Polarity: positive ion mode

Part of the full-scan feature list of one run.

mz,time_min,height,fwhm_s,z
682.218,4.68,7.6e4,15,-
431.110,4.68,7.0e4,10,-
232.101,4.68,6.3e4,13,-
187.108,4.71,1.6e5,33,-
168.066,4.71,8.3e4,30,-
334.093,4.71,7.2e4,21,-
241.128,4.73,4.2e5,24,-
260.076,4.73,2.4e5,36,-
218.102,4.73,1.7e5,33,-
251.175,4.73,7.7e4,34,-
237.169,4.73,6.8e4,142,-
393.083,4.73,5.8e4,9,-
217.107,4.73,5.7e4,18,-
197.092,4.76,2.1e5,64,-
436.108,4.76,2.0e5,42,-
449.049,4.76,1.7e5,64,-
103.039,4.76,1.2e5,31,-
200.055,4.76,8.2e4,16,-
313.175,4.76,7.5e4,40,-
240.142,4.76,7.3e4,16,-
243.097,4.76,6.0e4,10,-
201.051,4.76,5.8e4,12,-
310.248,4.78,1.3e5,39,-
263.110,4.78,1.2e5,24,-
524.140,4.78,1.0e5,31,-
171.029,4.78,8.1e4,36,-
193.143,4.78,8.0e4,114,-
380.099,4.78,7.9e4,24,-
214.118,4.78,7.1e4,13,-
568.131,4.78,6.9e4,9,-
467.118,4.78,6.3e4,10,-
153.066,4.78,6.1e4,16,-
233.077,4.78,5.3e4,7,-
432.079,4.81,3.3e5,61,-
558.145,4.81,3.3e5,25,-
118.050,4.81,1.2e5,67,-
425.129,4.81,1.1e5,58,-
376.087,4.81,8.9e4,30,-
202.035,4.81,6.3e4,9,-
540.137,4.83,1.8e5,30,-
